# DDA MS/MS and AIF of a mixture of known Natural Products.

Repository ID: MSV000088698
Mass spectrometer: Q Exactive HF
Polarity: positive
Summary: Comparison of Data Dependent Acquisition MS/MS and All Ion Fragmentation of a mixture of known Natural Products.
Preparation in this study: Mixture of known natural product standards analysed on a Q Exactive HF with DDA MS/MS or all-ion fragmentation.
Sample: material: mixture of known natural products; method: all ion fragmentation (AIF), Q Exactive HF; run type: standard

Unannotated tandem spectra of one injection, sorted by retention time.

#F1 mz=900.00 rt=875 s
- 50-100%: 158.964 159.998 226.952
- 10-50%: 171.055 295.973 362.926 430.914
- 0-10%: 129.988 134.060 216.923 227.955 294.939 352.898 498.902

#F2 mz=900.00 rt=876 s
- 50-100%: 158.964 226.951
- 10-50%: 159.998 171.055 362.926 430.914
- 0-10%: 216.923 227.955 294.939 295.973 352.898 420.885 498.901 566.889

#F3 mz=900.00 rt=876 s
- 50-100%: 158.964 226.952
- 10-50%: 159.998 362.926 430.914
- 0-10%: 171.055 216.923 227.955 294.939 295.973 352.898 420.885 498.901 566.889

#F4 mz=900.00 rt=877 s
- 50-100%: 158.964 226.951
- 10-50%: 159.998 362.926 430.914
- 0-10%: 171.055 216.923 227.955 294.939 295.973 352.897 498.901 566.889 634.876

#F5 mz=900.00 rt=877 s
- 50-100%: 158.964 226.951
- 10-50%: 362.926 430.914
- 0-10%: 159.998 171.055 216.923 227.955 294.939 295.973 498.901 566.889 634.876 702.864

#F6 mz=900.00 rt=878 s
- 50-100%: 158.964 226.951
- 10-50%: 362.926 430.914
- 0-10%: 159.998 171.055 216.923 227.955 294.939 295.973 498.901 566.889 634.876 702.864

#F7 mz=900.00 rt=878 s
- 50-100%: 158.964 226.951
- 10-50%: 362.926 430.914
- 0-10%: 159.998 171.055 227.955 242.926 294.939 295.973 498.902 566.889 634.877 702.864

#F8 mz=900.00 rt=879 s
- 50-100%: 158.964 226.952
- 10-50%: 159.998 362.926 430.914
- 0-10%: 171.055 227.955 242.926 294.939 295.973 498.902 566.889 634.877 702.864

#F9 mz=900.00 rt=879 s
- 50-100%: 158.964 226.952
- 10-50%: 159.998 362.926 430.914
- 0-10%: 106.951 171.055 216.923 227.955 242.926 294.939 295.973 498.902 566.889

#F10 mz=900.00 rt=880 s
- 50-100%: 158.965 226.952
- 10-50%: 159.998 171.056 362.927
- 0-10%: 110.072 216.923 220.935 227.955 242.926 288.923 294.940 306.896 430.915

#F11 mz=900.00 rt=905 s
- 50-100%: 167.055 225.043 227.022 266.999 268.977 283.030 299.062
- 10-50%: 149.024 149.045 169.035 214.986 229.000 232.997 285.008

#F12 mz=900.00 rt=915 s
- 50-100%: 149.024 167.055 225.043 227.022 229.000 266.999 268.977 283.030 299.062
- 10-50%: 149.045 169.035 214.986 232.997 285.008

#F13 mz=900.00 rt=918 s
- 50-100%: 149.023 167.055 225.043 227.022 266.999 268.977 283.030
- 10-50%: 149.045 169.035 214.986 229.000 232.997 285.008 299.062

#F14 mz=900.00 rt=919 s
- 50-100%: 149.024 167.055 225.043 227.022 266.999 268.977 283.030 299.062
- 10-50%: 149.044 169.035 214.986 229.000 285.008 344.976

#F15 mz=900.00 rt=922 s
- 50-100%: 149.024 167.055 225.043 227.022 266.999 268.977 283.030 299.062
- 10-50%: 149.044 169.035 214.986 229.000 285.008 344.976

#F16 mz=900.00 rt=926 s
- 50-100%: 149.024 167.056 225.043 227.022 229.000 266.999 268.977 283.030 299.062
- 10-50%: 149.044 169.035 214.986 285.007 344.976

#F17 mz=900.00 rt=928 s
- 50-100%: 149.024 167.056 225.043 227.022 229.001 266.999 268.977 283.030 299.062
- 10-50%: 149.045 169.035 214.986 232.997 285.008

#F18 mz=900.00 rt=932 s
- 50-100%: 149.024 167.055 225.043 227.022 229.000 266.999 268.977 283.030
- 10-50%: 169.035 214.986 223.027 232.997 285.008 299.062

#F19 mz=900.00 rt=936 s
- 50-100%: 149.024 167.056 225.043 227.022 229.000 266.999 268.977 283.030 299.062
- 10-50%: 149.045 169.035 214.986 232.997 285.008

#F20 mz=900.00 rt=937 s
- 50-100%: 149.024 167.055 225.043 227.022 229.000 266.999 268.977 283.030
- 10-50%: 149.044 169.035 214.986 232.997 285.008 299.062

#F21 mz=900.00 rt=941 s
- 50-100%: 149.024 167.055 225.043 227.022 229.000 266.999 268.977 283.030 299.062
- 10-50%: 149.044 169.035 214.986 232.997 285.008

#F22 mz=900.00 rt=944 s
- 50-100%: 149.023 167.055 225.043 227.022 266.999 268.977 283.030 299.062
- 10-50%: 149.044 169.035 214.986 229.000 285.008 344.976

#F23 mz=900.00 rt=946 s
- 50-100%: 149.023 167.055 225.043 227.022 229.000 266.999 268.977 283.030 299.062
- 10-50%: 149.044 169.035 214.986 232.997 285.008

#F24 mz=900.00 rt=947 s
- 50-100%: 149.023 167.055 225.043 227.022 266.999 268.977 283.030 299.062
- 10-50%: 149.044 169.035 214.986 229.000 232.997 285.008

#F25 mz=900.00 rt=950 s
- 50-100%: 149.024 167.056 225.043 227.022 266.999 268.977 283.030 299.062
- 10-50%: 149.044 169.035 214.986 229.000 232.997 285.008

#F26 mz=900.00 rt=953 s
- 50-100%: 149.024 167.056 225.043 227.022 229.000 266.999 268.977 283.030 299.062
- 10-50%: 149.044 169.035 214.986 232.997 285.008

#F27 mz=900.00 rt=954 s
- 50-100%: 149.024 167.055 225.043 227.022 229.000 266.999 268.977 283.030 299.062
- 10-50%: 149.044 169.035 214.986 232.997 285.008

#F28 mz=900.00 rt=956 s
- 50-100%: 149.023 167.055 225.043 227.022 229.000 266.999 268.977 283.030 299.062
- 10-50%: 149.044 169.035 214.986 285.007 344.976
